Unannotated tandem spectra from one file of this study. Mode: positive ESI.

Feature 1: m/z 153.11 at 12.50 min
peak_mz = np.array([105.92, 106.96, 110.90, 126.02, 133.93, 134.87, 135.98])
intensity = np.array([26, 5, 5, 6, 33, 100, 14])

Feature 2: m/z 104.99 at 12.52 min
peak_mz = np.array([55.90, 57.79, 59.85, 85.86, 86.79, 87.94])
intensity = np.array([31, 26, 29, 37, 100, 5])

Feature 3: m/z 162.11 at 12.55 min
peak_mz = np.array([59.87, 100.88, 102.87, 114.92, 142.96, 143.95, 144.91])
intensity = np.array([9, 5, 8, 21, 100, 79, 4])

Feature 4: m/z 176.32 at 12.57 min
peak_mz = np.array([59.85, 112.03, 115.90, 129.01, 129.92, 157.01, 158.04, 158.98])
intensity = np.array([18, 5, 15, 6, 19, 48, 49, 100])

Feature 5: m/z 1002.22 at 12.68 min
peak_mz = np.array([551.18, 607.41, 663.32, 664.42, 698.45, 970.91, 982.50, 983.41, 984.50, 985.55])
intensity = np.array([4, 9, 100, 32, 4, 4, 10, 14, 44, 4])

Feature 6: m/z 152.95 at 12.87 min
peak_mz = np.array([105.88, 133.96, 134.85, 135.91])
intensity = np.array([21, 31, 100, 7])

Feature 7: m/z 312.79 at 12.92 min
peak_mz = np.array([131.97, 132.99, 183.11, 195.07, 197.07, 268.14, 294.09, 295.17, 296.21, 303.50])
intensity = np.array([100, 5, 4, 14, 14, 5, 37, 31, 5, 7])

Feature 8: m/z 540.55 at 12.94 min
peak_mz = np.array([202.98, 213.09, 312.12, 360.23, 424.24, 426.17, 427.19, 495.27, 508.32, 509.18, 521.16, 522.30, 523.31, 524.58, 530.33])
intensity = np.array([17, 5, 10, 100, 8, 9, 8, 5, 8, 5, 38, 45, 33, 6, 7])

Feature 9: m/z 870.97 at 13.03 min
peak_mz = np.array([338.31, 339.37, 476.20, 601.41, 749.49, 756.32, 851.36, 852.35, 853.71])
intensity = np.array([100, 70, 26, 6, 9, 7, 22, 35, 13])

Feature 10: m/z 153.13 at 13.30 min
peak_mz = np.array([105.84, 110.95, 111.99, 125.06, 125.96, 133.97, 134.89, 135.99])
intensity = np.array([29, 5, 5, 4, 5, 35, 100, 12])

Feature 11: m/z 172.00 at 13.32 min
peak_mz = np.array([87.95, 96.90, 109.91, 112.02, 124.97, 125.98, 127.05, 130.09, 144.01, 150.94, 152.86, 154.07, 155.03, 159.81])
intensity = np.array([4, 4, 12, 7, 10, 18, 16, 8, 5, 14, 100, 57, 80, 14])

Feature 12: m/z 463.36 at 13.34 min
peak_mz = np.array([203.06, 247.19, 283.14, 316.10, 338.41, 347.24, 348.14, 349.21, 350.32, 358.10, 365.35, 373.28, 402.78, 419.22, 420.15, 421.22, 427.14, 430.05, 431.38, 432.32, 444.23, 445.11, 446.41, 447.35, 453.04, 453.91, 455.32])
intensity = np.array([11, 17, 22, 33, 5, 4, 15, 10, 4, 6, 18, 6, 5, 9, 5, 4, 7, 4, 15, 9, 60, 100, 37, 23, 4, 14, 5])

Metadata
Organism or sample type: Streptomyces coelicolor
Mass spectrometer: LTQ FT
Preparation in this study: nanoDESI-MS directly from colonies on agar; polar and non-polar extraction solvents; LTQ FT instrument.
Treatment: HYM signaling metabolite
Method: nanoDESI-MS non-polar
Material: colony on agar
Study: Streptomyces coelicolor vs. bacterial signaling molecules
